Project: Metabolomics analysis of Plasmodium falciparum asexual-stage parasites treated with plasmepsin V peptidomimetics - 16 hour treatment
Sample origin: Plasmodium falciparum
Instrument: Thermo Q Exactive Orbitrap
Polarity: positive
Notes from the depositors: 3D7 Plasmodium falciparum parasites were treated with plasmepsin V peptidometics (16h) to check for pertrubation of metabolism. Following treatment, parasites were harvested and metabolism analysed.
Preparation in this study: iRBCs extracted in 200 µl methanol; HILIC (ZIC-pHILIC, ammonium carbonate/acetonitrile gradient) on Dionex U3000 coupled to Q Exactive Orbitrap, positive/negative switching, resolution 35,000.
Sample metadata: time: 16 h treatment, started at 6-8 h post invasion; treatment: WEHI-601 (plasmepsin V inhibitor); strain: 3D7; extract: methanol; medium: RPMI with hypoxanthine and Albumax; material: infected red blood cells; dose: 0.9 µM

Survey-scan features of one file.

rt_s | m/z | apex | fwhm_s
280 | 87.400 | 1.7e5 | 9
280 | 89.059 | 4.2e4 | 35
280 | 156.102 | 3.6e4 | 22
281 | 360.255 | 4.1e5 | 11
281 | 654.828 | 2.3e5 | 174
281 | 114.091 | 9.8e4 | 30
281 | 823.560 | 8.6e4 | 8
281 | 87.176 | 8.2e4 | 7
281 | 127.075 | 6.7e4 | 7
281 | 212.164 | 6.6e4 | 10
281 | 172.097 | 6.3e4 | 10
281 | 124.087 | 6.3e4 | 7
282 | 212.935 | 4.1e5 | 117
282 | 413.860 | 1.3e5 | 26
282 | 837.611 | 1.1e5 | 12
282 | 235.921 | 1.0e5 | 67
282 | 590.856 | 9.5e4 | 13
282 | 802.686 | 8.7e4 | 15
282 | 90.520 | 8.3e4 | 10
282 | 227.138 | 7.4e4 | 8
282 | 192.069 | 6.7e4 | 6
283 | 697.521 | 2.3e5 | 12
283 | 166.086 | 2.0e5 | 22
283 | 592.831 | 1.1e5 | 129
283 | 794.606 | 1.1e5 | 10
283 | 322.271 | 9.2e4 | 21
283 | 87.511 | 9.2e4 | 10
283 | 187.086 | 7.0e4 | 10
283 | 646.612 | 7.0e4 | 29
283 | 235.080 | 6.9e4 | 22
283 | 251.164 | 6.8e4 | 5
284 | 369.351 | 4.0e5 | 7
284 | 166.050 | 2.9e5 | 50
284 | 360.756 | 1.7e5 | 7
284 | 648.627 | 1.6e5 | 65
284 | 747.567 | 1.6e5 | 26
284 | 404.388 | 1.2e5 | 6
284 | 385.345 | 1.2e5 | 34
284 | 838.621 | 1.1e5 | 7
284 | 226.180 | 1.0e5 | 7
284 | 250.118 | 1.0e5 | 32
284 | 297.921 | 9.0e4 | 8
284 | 834.522 | 8.2e4 | 18
284 | 282.279 | 8.1e4 | 15
284 | 820.540 | 6.9e4 | 6
284 | 227.217 | 6.9e4 | 5
284 | 186.076 | 6.8e4 | 21
284 | 788.532 | 6.7e4 | 28
284 | 348.772 | 6.4e4 | 7
284 | 749.584 | 6.3e4 | 6
284 | 384.333 | 5.7e4 | 10
284 | 199.169 | 5.5e4 | 7
284 | 193.122 | 3.7e4 | 7
285 | 118.086 | 2.2e5 | 67
285 | 776.552 | 1.3e5 | 27
285 | 836.536 | 7.2e4 | 12
285 | 128.943 | 7.0e4 | 9
285 | 707.539 | 5.8e4 | 8
285 | 739.505 | 5.5e4 | 7
286 | 508.846 | 1.9e5 | 136
286 | 755.575 | 6.7e4 | 6
286 | 791.554 | 6.4e4 | 8
286 | 773.585 | 6.3e4 | 18
286 | 840.702 | 5.2e4 | 24
286 | 662.569 | 4.9e4 | 7
286 | 104.070 | 4.5e4 | 12
287 | 86.952 | 8.4e4 | 8
287 | 813.546 | 8.4e4 | 22
287 | 639.574 | 7.8e4 | 16
287 | 128.963 | 6.7e4 | 11
288 | 788.670 | 2.2e5 | 101
288 | 770.560 | 1.3e5 | 32
288 | 765.523 | 8.1e4 | 9
288 | 538.519 | 7.3e4 | 13
288 | 634.538 | 6.2e4 | 13
288 | 757.617 | 5.9e4 | 12
288 | 158.154 | 5.6e4 | 8
289 | 358.892 | 2.4e5 | 159
289 | 268.103 | 1.1e5 | 50
289 | 527.886 | 8.6e4 | 21
289 | 838.552 | 7.0e4 | 11
289 | 999.774 | 6.6e4 | 19
289 | 779.829 | 5.2e4 | 9
289 | 196.126 | 4.4e4 | 19
290 | 552.809 | 2.4e5 | 164
290 | 796.619 | 8.0e4 | 11
290 | 275.913 | 5.5e4 | 8
290 | 310.310 | 5.2e4 | 15
290 | 170.950 | 5.0e4 | 6
290 | 195.137 | 4.2e4 | 12
291 | 171.149 | 1.2e5 | 171
291 | 792.551 | 1.0e5 | 16
291 | 212.032 | 8.2e4 | 17
291 | 402.345 | 8.0e4 | 5
291 | 781.600 | 6.2e4 | 7
292 | 171.112 | 4.2e5 | 62
292 | 610.864 | 4.1e5 | 176
292 | 268.190 | 1.5e5 | 175
292 | 725.557 | 1.4e5 | 26
292 | 614.809 | 1.0e5 | 18
292 | 425.340 | 8.8e4 | 14
292 | 87.735 | 7.3e4 | 4
292 | 660.555 | 6.5e4 | 16
292 | 610.539 | 6.2e4 | 5
292 | 733.613 | 6.2e4 | 25
292 | 559.856 | 5.9e4 | 12
292 | 617.510 | 5.8e4 | 5
292 | 193.095 | 5.5e4 | 6
293 | 486.837 | 1.9e5 | 88
293 | 398.884 | 1.1e5 | 119
293 | 794.563 | 8.5e4 | 17
293 | 649.631 | 6.9e4 | 24
293 | 142.086 | 5.1e4 | 10
294 | 716.828 | 4.3e5 | 175
294 | 161.096 | 1.0e5 | 156
294 | 90.521 | 7.7e4 | 24
294 | 128.942 | 6.2e4 | 3
294 | 424.863 | 3.3e5 | 157
294 | 658.772 | 1.0e5 | 169
294 | 256.058 | 8.2e4 | 47
294 | 152.128 | 7.1e4 | 25
294 | 236.922 | 7.1e4 | 18
294 | 791.543 | 6.9e4 | 7
294 | 236.180 | 6.4e4 | 33
294 | 90.633 | 5.9e4 | 26
294 | 637.558 | 4.5e4 | 10
294 | 87.063 | 3.7e4 | 10
295 | 694.846 | 3.9e5 | 174
295 | 135.101 | 8.0e4 | 30
295 | 789.674 | 7.2e4 | 72
295 | 87.735 | 7.1e4 | 6
295 | 269.128 | 5.8e4 | 16
295 | 169.949 | 5.8e4 | 6
295 | 796.621 | 5.3e4 | 17
295 | 979.764 | 5.0e4 | 19
296 | 194.117 | 2.2e5 | 100
296 | 208.938 | 1.3e5 | 115
296 | 842.715 | 1.0e5 | 83
296 | 186.123 | 1.0e5 | 56
296 | 537.874 | 7.9e4 | 11
296 | 698.791 | 7.6e4 | 29
296 | 157.083 | 7.4e4 | 16
296 | 128.070 | 6.6e4 | 4
296 | 86.952 | 6.0e4 | 7
296 | 355.063 | 4.5e4 | 9
296 | 204.087 | 4.4e4 | 10
296 | 145.097 | 4.2e4 | 26
296 | 193.122 | 3.7e4 | 7
297 | 486.865 | 3.6e5 | 172
297 | 771.568 | 4.9e4 | 12
297 | 160.097 | 4.7e4 | 12
297 | 475.873 | 4.4e4 | 8
297 | 239.149 | 3.8e4 | 9
298 | 370.354 | 1.2e5 | 8
298 | 836.536 | 5.7e4 | 14
299 | 570.846 | 2.9e5 | 175
299 | 676.809 | 1.5e5 | 43
299 | 776.614 | 4.3e4 | 8
300 | 186.149 | 4.3e4 | 9
300 | 1158.721 | 3.8e4 | 7
301 | 87.735 | 6.7e4 | 8
301 | 246.170 | 6.6e4 | 14
301 | 188.032 | 6.6e4 | 37
301 | 517.865 | 6.1e4 | 12
301 | 214.099 | 4.4e4 | 10
301 | 623.827 | 4.1e4 | 5
301 | 232.081 | 4.0e4 | 13
301 | 186.112 | 3.7e4 | 13
302 | 128.963 | 7.4e4 | 28
302 | 250.188 | 6.1e4 | 9
303 | 128.935 | 8.8e4 | 10
303 | 319.903 | 7.5e4 | 20
303 | 829.710 | 7.2e4 | 10
304 | 274.934 | 3.5e5 | 156
304 | 778.828 | 2.9e5 | 174
304 | 738.810 | 1.5e5 | 172
304 | 946.792 | 1.5e5 | 174
304 | 128.970 | 6.9e4 | 24
304 | 757.617 | 4.3e4 | 13
305 | 747.828 | 1.3e5 | 154
305 | 1041.766 | 5.1e4 | 5
305 | 1083.755 | 4.2e4 | 6
305 | 487.869 | 3.8e4 | 14
306 | 163.123 | 2.0e5 | 15
306 | 173.078 | 1.7e5 | 75
306 | 129.957 | 1.5e5 | 130
306 | 780.590 | 1.1e5 | 25
306 | 780.799 | 6.3e4 | 3
306 | 717.831 | 6.3e4 | 4
306 | 269.099 | 5.3e4 | 6
306 | 781.603 | 5.3e4 | 9
306 | 611.867 | 5.1e4 | 5
306 | 497.856 | 4.2e4 | 9
306 | 820.540 | 3.9e4 | 16
308 | 168.123 | 2.0e5 | 85
308 | 528.888 | 5.4e4 | 27
308 | 87.735 | 5.1e4 | 5
308 | 466.843 | 5.0e4 | 16
308 | 843.299 | 4.9e4 | 7
308 | 320.904 | 4.5e4 | 8
308 | 707.538 | 3.6e4 | 10
309 | 471.352 | 1.5e5 | 59
309 | 530.828 | 1.0e5 | 75
309 | 813.620 | 8.9e4 | 6
309 | 130.957 | 8.7e4 | 115
309 | 392.287 | 6.4e4 | 17
309 | 90.633 | 4.7e4 | 9
309 | 156.077 | 4.4e4 | 17
309 | 1242.700 | 4.4e4 | 5
309 | 172.116 | 4.4e4 | 18
310 | 128.943 | 7.2e4 | 81
310 | 393.863 | 6.4e4 | 43
310 | 298.922 | 4.9e4 | 9
311 | 640.585 | 1.2e5 | 61
311 | 475.873 | 3.7e4 | 18
311 | 590.855 | 1.1e5 | 85
311 | 664.348 | 4.0e4 | 5
311 | 643.526 | 3.9e4 | 35
312 | 146.060 | 8.3e4 | 67
312 | 128.945 | 5.4e4 | 13
312 | 222.112 | 5.3e4 | 18
312 | 87.735 | 5.0e4 | 5
313 | 442.900 | 2.9e5 | 121
313 | 842.800 | 1.5e5 | 149
313 | 166.975 | 5.8e4 | 8
313 | 472.357 | 5.4e4 | 26
313 | 315.300 | 4.4e4 | 7
313 | 1063.750 | 3.9e4 | 13
313 | 765.521 | 3.9e4 | 4
314 | 641.588 | 6.3e4 | 8
314 | 695.849 | 5.3e4 | 10
314 | 773.649 | 4.1e4 | 4
314 | 163.075 | 4.0e4 | 5
315 | 884.792 | 2.9e5 | 175
316 | 224.128 | 7.8e4 | 70
316 | 250.188 | 5.6e4 | 11
316 | 748.328 | 4.9e4 | 9
317 | 601.847 | 1.2e5 | 13
317 | 87.400 | 8.0e4 | 9
317 | 559.855 | 5.9e4 | 39
317 | 662.569 | 4.2e4 | 15
319 | 236.180 | 7.9e4 | 10
319 | 177.091 | 6.4e4 | 38
319 | 381.903 | 6.3e4 | 28
319 | 780.803 | 4.7e4 | 6
321 | 864.785 | 3.8e4 | 16
322 | 249.184 | 2.6e5 | 193
322 | 999.774 | 7.8e4 | 34
322 | 128.963 | 6.4e4 | 22
323 | 174.055 | 2.2e5 | 85
323 | 195.101 | 2.1e5 | 185
323 | 179.106 | 1.7e5 | 55
323 | 663.847 | 1.6e5 | 147
323 | 579.864 | 1.2e5 | 83
323 | 173.071 | 1.1e5 | 74
323 | 537.874 | 8.6e4 | 32
323 | 90.521 | 6.3e4 | 65
323 | 87.735 | 5.2e4 | 9
323 | 444.873 | 4.9e4 | 5
323 | 517.864 | 4.6e4 | 18
323 | 1083.754 | 3.8e4 | 11
323 | 499.828 | 3.6e4 | 16
324 | 506.874 | 5.6e4 | 8
324 | 794.566 | 4.0e4 | 10
325 | 843.302 | 5.6e4 | 5
325 | 969.776 | 3.6e4 | 14
326 | 495.883 | 5.4e4 | 21
326 | 155.081 | 3.7e4 | 12
329 | 169.949 | 5.3e4 | 71
329 | 87.400 | 5.0e4 | 7
329 | 801.311 | 4.3e4 | 10
329 | 717.330 | 3.7e4 | 20
330 | 128.970 | 8.1e4 | 22
330 | 760.789 | 4.6e4 | 12
330 | 87.735 | 4.2e4 | 8
331 | 685.828 | 1.1e5 | 39
332 | 915.793 | 8.9e4 | 118
332 | 1158.721 | 4.0e4 | 25
333 | 862.810 | 1.5e5 | 175
333 | 592.798 | 5.8e4 | 10
333 | 87.400 | 4.6e4 | 6
334 | 87.735 | 3.7e4 | 5
336 | 404.388 | 1.5e5 | 6
336 | 128.939 | 6.3e4 | 9
336 | 135.101 | 5.8e4 | 30
336 | 487.869 | 3.7e4 | 15
336 | 850.586 | 3.6e4 | 28
337 | 800.810 | 3.5e5 | 174
338 | 696.817 | 5.0e4 | 18
339 | 87.400 | 4.3e4 | 6
340 | 843.726 | 8.5e4 | 108
340 | 128.962 | 6.4e4 | 14
340 | 828.700 | 5.5e4 | 35
340 | 675.337 | 3.6e4 | 11
340 | 447.849 | 3.6e4 | 50
344 | 276.914 | 3.7e4 | 12
345 | 906.774 | 1.0e5 | 152
346 | 495.883 | 4.9e4 | 12
346 | 435.854 | 4.1e4 | 15
347 | 801.310 | 4.7e4 | 12
347 | 969.777 | 3.7e4 | 17
349 | 112.087 | 5.6e4 | 70
350 | 1220.723 | 8.1e4 | 134
350 | 128.962 | 6.3e4 | 53
351 | 175.086 | 2.3e5 | 110
351 | 818.711 | 4.1e4 | 11
351 | 646.611 | 3.6e4 | 10
352 | 185.128 | 6.9e4 | 32
352 | 1032.751 | 4.2e4 | 11
352 | 1116.732 | 4.1e4 | 15
353 | 1052.758 | 1.6e5 | 166
353 | 674.836 | 1.6e5 | 173
353 | 298.096 | 9.9e4 | 16
353 | 90.633 | 5.0e4 | 24
353 | 134.081 | 4.2e4 | 15
353 | 836.672 | 1.6e5 | 116
355 | 1030.776 | 1.4e5 | 172
355 | 128.936 | 6.7e4 | 18
355 | 1063.748 | 6.3e4 | 14
355 | 1189.721 | 4.9e4 | 33
355 | 1083.755 | 4.6e4 | 43
356 | 822.792 | 1.3e5 | 165
357 | 123.055 | 2.8e5 | 11
357 | 928.754 | 4.5e4 | 8
358 | 174.149 | 2.1e5 | 11
358 | 130.086 | 1.4e5 | 59
358 | 636.791 | 6.6e4 | 100
358 | 927.285 | 5.2e4 | 4
358 | 407.345 | 4.3e4 | 7
358 | 124.097 | 4.3e4 | 14
359 | 246.169 | 6.4e4 | 18
360 | 592.798 | 4.5e4 | 20
360 | 1147.729 | 4.3e4 | 12
361 | 831.810 | 1.3e5 | 147
361 | 990.757 | 7.0e4 | 135
361 | 1041.765 | 5.9e4 | 27
363 | 979.765 | 6.1e4 | 85
364 | 128.963 | 6.6e4 | 46
364 | 864.781 | 4.1e4 | 13
365 | 873.801 | 1.2e5 | 113
365 | 838.684 | 8.2e4 | 116
365 | 90.633 | 4.7e4 | 20
365 | 398.340 | 4.4e4 | 16
369 | 968.774 | 1.9e5 | 174
370 | 727.819 | 9.5e4 | 106
370 | 128.945 | 4.8e4 | 14
370 | 1032.751 | 4.2e4 | 17
371 | 1010.766 | 1.2e5 | 109
373 | 128.969 | 4.6e4 | 30
374 | 1178.730 | 5.7e4 | 15
374 | 581.837 | 4.0e4 | 17
375 | 696.815 | 5.5e4 | 12
377 | 789.818 | 1.2e5 | 151
378 | 220.118 | 6.5e4 | 64
378 | 853.792 | 8.3e4 | 107
378 | 895.783 | 7.5e4 | 76
379 | 1094.748 | 6.9e4 | 96
381 | 858.649 | 3.6e4 | 47
382 | 937.774 | 8.8e4 | 72
383 | 1105.739 | 5.8e4 | 101
383 | 612.834 | 4.5e4 | 50
383 | 128.939 | 4.5e4 | 12
383 | 948.768 | 4.1e4 | 12
384 | 1136.740 | 1.0e5 | 149
384 | 1021.757 | 7.3e4 | 77
384 | 748.329 | 4.1e4 | 10
385 | 232.154 | 4.3e4 | 54
385 | 790.321 | 4.0e4 | 28
387 | 812.549 | 5.0e4 | 15
389 | 874.302 | 3.7e4 | 16
390 | 1074.738 | 5.7e4 | 79
391 | 128.945 | 4.5e4 | 14
392 | 130.159 | 6.8e4 | 107
397 | 1114.758 | 9.1e4 | 116
397 | 1147.731 | 3.7e4 | 16
397 | 1242.702 | 3.6e4 | 17
401 | 760.790 | 4.9e4 | 84
402 | 170.081 | 9.8e4 | 59
402 | 592.836 | 8.0e4 | 6
403 | 284.221 | 6.1e4 | 110
404 | 780.541 | 5.3e4 | 49
404 | 187.180 | 3.7e4 | 29
405 | 276.195 | 7.3e4 | 72
405 | 675.541 | 5.6e4 | 60
405 | 251.164 | 4.6e4 | 10
406 | 621.855 | 1.3e5 | 158
407 | 957.783 | 8.4e4 | 125
407 | 581.837 | 3.8e4 | 21
409 | 592.798 | 4.3e4 | 35
410 | 811.799 | 7.1e4 | 102
410 | 999.775 | 7.8e4 | 100
410 | 128.957 | 6.9e4 | 6
410 | 726.558 | 4.4e4 | 38
410 | 812.541 | 4.3e4 | 62
410 | 801.311 | 4.0e4 | 24
410 | 689.557 | 3.8e4 | 52
411 | 758.818 | 1.5e5 | 138
411 | 643.837 | 9.2e4 | 102
411 | 130.966 | 7.4e4 | 64
411 | 135.101 | 6.2e4 | 19
